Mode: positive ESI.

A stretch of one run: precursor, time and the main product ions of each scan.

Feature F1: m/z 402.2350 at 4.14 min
#Mass;intensity
87.0652;20
91.0566;18
93.0725;9
103.0576;11
119.0751;25
120.0829;18
121.0898;9
145.0986;16
190.1260;100
191.1289;13
199.0863;10
240.0669;12
282.2859;15
348.0630;13

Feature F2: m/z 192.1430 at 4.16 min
#Mass;intensity
80.0498;26
91.0556;21
93.0674;19
106.0679;81
107.0531;19
107.0755;27
108.0824;17
120.0851;98
121.0913;27
122.1035;22
124.0814;28
134.1012;100
144.0793;19
148.1160;24

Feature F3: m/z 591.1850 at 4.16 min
#Mass;intensity
192.0673;8
210.0822;15
228.0918;100
229.0958;10
364.1023;64
365.1031;15
366.1027;11
388.1050;12
406.1146;14
432.1172;10
457.1237;30
458.1340;8
573.1813;20
591.1881;45

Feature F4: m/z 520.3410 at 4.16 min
#Mass;intensity
137.0737;64
153.0542;8
194.0520;7
227.1207;6
263.1892;6
283.1364;9
290.1177;8
308.1276;15
378.2322;9
378.2740;6
405.2078;48
406.2720;7
502.3288;7
520.3442;100

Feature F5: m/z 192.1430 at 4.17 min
#Mass;intensity
91.0585;12
93.0544;17
105.0745;22
106.0685;69
107.0536;45
107.0751;13
120.0828;68
121.0899;48
122.0988;13
133.0850;12
134.0924;26
134.1007;100
151.0484;16
159.1088;11

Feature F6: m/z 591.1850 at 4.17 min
#Mass;intensity
228.0908;100
364.1036;82
365.1053;24
366.0932;25
388.0962;17
405.1368;12
406.1133;11
416.0969;15
429.1240;12
457.1239;21
459.1288;12
537.1442;16
573.1704;19
591.1835;70

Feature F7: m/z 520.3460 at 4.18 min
#Mass;intensity
128.0670;7
129.0699;7
137.0730;49
154.1225;11
179.1210;4
219.1233;4
248.1046;5
266.1190;4
308.1268;8
378.2714;9
405.2080;33
406.2656;6
510.3092;4
520.3431;100

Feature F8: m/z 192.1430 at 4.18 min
#Mass;intensity
77.0407;15
78.0434;8
78.9893;18
91.0561;12
106.0638;29
107.0475;11
107.0745;30
118.0654;9
119.0733;24
120.0845;29
121.0902;24
134.0996;100
148.1173;9
168.0872;14

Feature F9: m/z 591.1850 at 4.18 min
#Mass;intensity
114.0624;12
174.0608;17
183.1076;11
186.0780;10
192.0666;10
228.0895;100
364.1035;72
388.1050;24
390.1147;10
391.0843;10
456.9634;13
469.1148;12
555.1588;11
591.1906;64

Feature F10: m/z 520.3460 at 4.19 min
#Mass;intensity
93.0689;4
105.0401;3
109.0073;3
137.0726;51
137.0971;3
145.0992;4
171.0866;4
290.1091;4
308.1296;7
378.2716;8
388.2456;3
405.2068;18
406.2654;7
520.3406;100

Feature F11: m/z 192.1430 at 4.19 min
#Mass;intensity
77.0440;17
91.0566;22
106.0703;39
107.0534;39
108.0862;21
119.0762;16
120.0855;61
121.0949;16
124.0714;28
133.0880;19
134.0985;100
148.1163;35
151.0600;17
189.0761;29

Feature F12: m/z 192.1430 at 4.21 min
#Mass;intensity
79.0573;13
81.0718;18
93.0622;17
106.0666;21
107.0523;65
107.0710;13
108.0804;37
120.0840;52
121.0903;32
122.1003;24
134.1010;100
148.1147;42
149.1258;17
180.0912;14

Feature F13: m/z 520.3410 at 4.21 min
#Mass;intensity
120.0884;3
137.0718;53
222.1132;4
264.2305;4
290.1229;6
299.2005;9
308.1277;15
314.1287;5
378.2686;4
405.2074;5
406.2630;8
407.2675;4
502.3498;3
520.3425;100

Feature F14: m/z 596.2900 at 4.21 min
#Mass;intensity
128.0361;5
172.1147;6
183.1249;4
189.1258;4
228.0518;28
231.1169;6
376.1736;6
391.2327;100
392.2354;17
402.2256;4

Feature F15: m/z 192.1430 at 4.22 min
#Mass;intensity
79.0570;24
91.0564;26
106.0676;92
107.0550;54
107.0755;19
108.0837;50
120.0702;20
120.0841;69
121.0980;23
122.1048;31
134.1009;100
135.1008;36
150.0529;42
174.1299;22

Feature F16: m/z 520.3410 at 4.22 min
#Mass;intensity
137.0715;36
149.1060;4
149.1244;3
195.1214;3
266.1189;4
279.1551;3
290.1192;3
308.1287;6
332.1375;3
378.2606;5
393.2293;5
393.3234;3
406.2636;11
520.3403;100

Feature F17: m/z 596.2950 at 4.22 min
#Mass;intensity
107.0499;16
119.0900;8
137.0771;6
146.0571;7
155.0936;8
171.1094;5
192.1056;4
220.1269;9
228.0518;37
235.1362;11
283.0033;6
391.2322;100
392.2367;39
479.2779;6

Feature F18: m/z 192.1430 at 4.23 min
#Mass;intensity
77.0422;13
79.0555;19
94.0686;14
106.0700;74
107.0522;49
107.0758;35
108.0815;24
120.0846;95
121.0858;13
132.0800;14
134.0990;100
135.1031;27
148.1181;14
152.0604;16

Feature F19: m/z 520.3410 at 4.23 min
#Mass;intensity
128.0625;3
137.0736;32
138.0784;3
161.1226;2
248.1063;3
266.1093;2
275.9742;3
290.1151;7
308.1293;5
309.1339;3
379.2662;3
406.2652;9
485.3115;2
520.3442;100

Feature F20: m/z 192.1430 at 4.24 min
#Mass;intensity
91.0596;22
94.0691;16
105.0731;14
106.0678;36
107.0504;24
107.0766;18
108.0804;47
117.0789;17
120.0843;100
121.0908;54
122.0951;21
132.0809;14
134.0982;87
135.0471;31

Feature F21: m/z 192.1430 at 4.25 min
#Mass;intensity
78.9890;32
91.0564;20
105.0760;21
106.0702;73
107.0527;46
107.0743;62
108.0829;37
118.0684;23
119.0759;25
120.0830;70
121.0906;25
122.0978;31
134.0994;100
151.0583;24

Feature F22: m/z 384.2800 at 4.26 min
#Mass;intensity
81.0706;12
84.0475;100
85.0313;11
91.0553;16
95.0912;18
102.0581;46
107.0885;15
120.0871;19
122.0979;9
129.0765;10
130.0534;19
130.0703;10
194.1519;12
327.2701;9

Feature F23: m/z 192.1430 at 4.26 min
#Mass;intensity
105.0731;21
105.0808;27
106.0694;58
107.0549;39
107.0761;32
108.0855;25
120.0841;89
122.1006;32
134.0998;100
135.0460;21
136.1147;20
148.1148;22
149.1211;24
158.0974;23

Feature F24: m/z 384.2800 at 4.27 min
#Mass;intensity
69.0741;7
79.0576;12
81.0734;7
84.0478;100
91.0601;7
93.0726;15
97.1049;8
102.0581;30
107.0801;10
115.0498;7
130.0506;28
149.1357;7
269.1695;7
289.8472;12

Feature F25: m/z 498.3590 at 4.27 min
#Mass;intensity
70.0682;21
84.0477;33
97.0787;6
102.0585;31
115.0901;100
116.0924;5
254.2534;5

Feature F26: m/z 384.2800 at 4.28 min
#Mass;intensity
79.0564;9
83.0878;17
84.0472;100
91.0494;12
93.0731;7
95.0780;6
95.0899;8
97.1043;8
102.0576;50
130.0536;23
148.0581;7
188.0589;9
192.1457;9
289.8432;11

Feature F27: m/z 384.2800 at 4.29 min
#Mass;intensity
79.0582;8
81.0733;15
83.0879;7
84.0477;100
91.0567;7
93.0719;7
95.0907;15
97.1081;9
102.0578;22
108.0874;8
123.0974;11
130.0518;19
238.1162;12
287.8581;13

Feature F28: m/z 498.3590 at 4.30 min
#Mass;intensity
70.0683;20
84.0477;35
97.0786;5
102.0581;31
115.0901;100
116.0926;5

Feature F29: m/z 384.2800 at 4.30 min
#Mass;intensity
69.0725;10
79.0555;10
81.0755;10
84.0478;100
85.0312;11
95.0903;11
102.0576;36
105.0747;10
106.0513;8
109.1038;8
130.0532;14
148.0609;8
163.1516;8
287.8547;15

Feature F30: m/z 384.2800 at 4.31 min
#Mass;intensity
84.0475;100
93.0725;9
97.1032;14
102.0601;51
107.0874;13
121.1029;13
130.0524;21
137.0244;7
141.0749;10
148.0690;7
151.0406;7
162.0944;8
198.1190;5
287.8583;9

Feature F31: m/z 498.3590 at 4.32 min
#Mass;intensity
70.0680;18
84.0476;33
97.0788;6
102.0579;33
115.0897;100

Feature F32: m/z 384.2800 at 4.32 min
#Mass;intensity
84.0479;100
85.0291;6
91.0563;11
95.0871;10
102.0571;21
106.0558;8
107.0897;8
109.1067;6
121.1051;7
123.0984;9
125.1297;7
130.0562;19
287.8582;9
289.8399;6

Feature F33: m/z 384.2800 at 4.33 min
#Mass;intensity
83.0872;7
84.0481;100
91.0591;15
95.0935;8
97.1030;17
102.0585;28
109.1036;17
114.0776;12
122.0936;12
130.0540;18
148.0619;12
249.0350;8
287.8622;10
313.1862;7

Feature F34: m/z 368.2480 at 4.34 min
#Mass;intensity
100.0793;15
107.0891;7
123.0851;9
125.1009;5
138.1316;12
156.1416;100
157.1461;16
174.1299;6
202.1445;8
270.8521;4
287.8499;4

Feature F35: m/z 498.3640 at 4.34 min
#Mass;intensity
70.0681;19
84.0473;33
97.0781;4
102.0581;30
115.0896;100
254.2539;5

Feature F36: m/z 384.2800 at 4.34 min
#Mass;intensity
69.0745;15
84.0480;100
91.0572;9
95.0868;10
100.0792;8
102.0583;50
105.0738;9
119.0886;8
120.0823;9
122.1009;29
130.0529;29
148.0630;17
287.8546;12
289.8514;11

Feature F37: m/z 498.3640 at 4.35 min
#Mass;intensity
70.0680;20
84.0474;36
97.0794;5
102.0580;32
115.0897;100

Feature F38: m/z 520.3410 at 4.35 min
#Mass;intensity
137.0718;41
138.0753;2
194.0497;2
248.1054;3
266.1165;2
290.1172;5
308.1259;12
378.2647;9
406.2610;11
502.3303;2
520.3407;100

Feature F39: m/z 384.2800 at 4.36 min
#Mass;intensity
69.0724;7
79.0558;7
81.0735;8
83.0897;6
84.0475;100
91.0579;6
95.0885;6
97.1069;9
102.0566;39
121.1038;5
122.0951;5
130.0538;17
148.0644;7
289.8411;5

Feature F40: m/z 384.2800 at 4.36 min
#Mass;intensity
81.0748;6
83.0924;10
84.0477;100
91.0575;11
93.0728;7
95.0904;7
102.0577;39
103.0595;8
108.0891;12
109.1056;5
122.0982;7
130.0507;33
135.1159;6
148.0638;14

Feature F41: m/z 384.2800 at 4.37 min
#Mass;intensity
79.0540;7
84.0469;100
93.0718;8
95.0881;5
97.1057;11
102.0573;33
117.0726;6
120.0823;8
122.1018;9
130.0535;26
135.1142;12
148.0643;7
258.9105;5
299.1522;6

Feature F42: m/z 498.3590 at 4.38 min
#Mass;intensity
70.0680;19
84.0478;36
97.0795;6
102.0581;34
115.0898;100

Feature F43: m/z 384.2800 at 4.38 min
#Mass;intensity
69.0725;7
79.0546;4
81.0724;8
83.0890;10
84.0472;100
86.0634;6
91.0572;7
93.0751;7
95.0870;5
102.0584;27
122.0991;8
130.0527;31
148.0623;12
287.8519;6

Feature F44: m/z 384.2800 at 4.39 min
#Mass;intensity
81.0741;5
84.0471;100
93.0760;5
97.0689;6
102.0560;21
107.0899;10
109.1038;6
120.0641;12
122.1007;5
130.0533;39
133.9152;7
159.1140;8
200.1381;6
287.8568;7

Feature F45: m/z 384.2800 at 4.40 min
#Mass;intensity
77.0396;8
79.0574;15
81.0734;8
83.0887;7
84.0485;100
93.0771;9
97.1037;15
102.0576;18
105.0733;7
107.0455;7
107.0913;10
130.0547;38
267.1770;9
338.2182;9

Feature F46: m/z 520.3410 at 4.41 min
#Mass;intensity
137.0723;36
194.0466;2
248.1045;2
266.1150;2
290.1180;6
308.1259;8
378.2647;5
379.2693;2
406.2606;9
407.2633;2
520.3424;100

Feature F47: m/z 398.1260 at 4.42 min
#Mass;intensity
168.9694;6
169.9780;11
181.9980;5
208.9881;24
209.9964;35
211.0027;20
223.0045;39
224.0105;6
237.0188;12
251.0370;9
293.0838;100
294.0873;13
295.0808;7
311.0947;5

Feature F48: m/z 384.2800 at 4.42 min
#Mass;intensity
79.0580;19
84.0484;100
93.0728;18
95.0857;23
97.1035;17
102.0576;28
109.1030;27
122.0988;31
130.0541;30
130.0620;17
148.0646;38
155.0904;21
168.0760;19
287.8485;30

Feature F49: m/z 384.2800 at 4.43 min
#Mass;intensity
69.0745;16
84.0476;100
86.0587;24
91.0563;37
93.0752;15
95.0845;17
96.0498;16
102.0593;51
107.0896;28
117.0740;17
129.0749;24
130.0529;30
148.0702;19
287.8532;29

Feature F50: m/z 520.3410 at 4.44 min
#Mass;intensity
129.0706;1
137.0729;34
266.1163;3
290.1128;4
295.2309;1
308.1269;9
378.2706;3
406.2633;5
520.3425;100

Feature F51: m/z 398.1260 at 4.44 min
#Mass;intensity
141.9817;6
169.9782;11
180.9955;8
181.9966;7
208.9892;24
209.9962;34
211.0018;22
223.0045;47
225.0041;6
237.0204;13
251.0367;11
293.0838;100
294.0867;15
295.0805;8

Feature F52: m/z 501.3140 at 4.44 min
#Mass;intensity
145.1025;5
225.1204;8
233.1382;7
242.9947;12
339.2128;6
359.0134;6
372.0287;6
373.0175;40
375.0150;26
384.0348;11
386.0539;10
398.1083;10
432.0467;5
501.3131;100

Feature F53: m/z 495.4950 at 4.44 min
#Mass;intensity
70.0683;4
84.0475;11
97.0797;2
102.0583;7
112.0771;3
115.0910;25
212.2437;3
237.2324;1
254.2630;1
264.2350;1
266.2509;5
284.2620;2
327.3061;1
495.4953;100

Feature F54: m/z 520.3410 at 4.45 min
#Mass;intensity
137.0733;33
138.0715;3
138.0908;2
152.0343;2
194.0488;3
206.1242;3
248.1046;2
290.1193;6
308.1280;13
378.2693;4
379.2607;2
406.2610;9
502.3152;2
520.3450;100

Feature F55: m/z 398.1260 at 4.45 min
#Mass;intensity
141.9825;5
169.9758;11
180.9921;7
182.0008;7
208.9894;26
209.9962;33
211.0026;22
223.0040;44
224.0067;6
237.0205;10
251.0352;11
293.0830;100
294.0829;16
295.0851;6

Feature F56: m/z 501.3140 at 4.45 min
#Mass;intensity
103.0597;14
109.0702;12
111.0943;16
115.0919;12
177.2279;19
187.1514;14
271.0366;18
372.0326;12
373.0248;18
375.0171;22
384.0580;12
386.0495;12
400.0495;18
501.3112;100

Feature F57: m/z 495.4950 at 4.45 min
#Mass;intensity
70.0675;4
84.0467;5
102.0586;7
115.0899;26
140.1088;4
212.2406;3
215.1206;2
254.2509;2
266.2507;7
267.2544;3
268.2636;4
284.2617;4
408.2262;2
495.4973;100

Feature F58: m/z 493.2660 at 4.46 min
#Mass;intensity
91.0576;8
117.0755;6
131.0898;4
165.0818;6
212.2430;5
213.0941;5
217.1212;7
266.2561;7
268.1729;6
268.2620;5
284.2641;6
363.2010;10
407.2276;100
408.2301;28

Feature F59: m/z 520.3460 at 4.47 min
#Mass;intensity
137.0721;46
138.0779;9
138.0927;9
197.1339;6
211.1154;4
248.1064;5
249.0826;6
290.1154;5
308.1314;12
338.0665;5
343.2130;6
391.1797;4
406.2666;4
520.3434;100

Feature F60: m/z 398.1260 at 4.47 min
#Mass;intensity
167.9620;8
169.9751;10
208.9888;33
209.9961;33
211.0019;18
223.0054;32
224.0072;6
237.0211;10
251.0373;8
293.0834;100
294.0857;15
295.0814;6
306.1154;8
311.0957;6
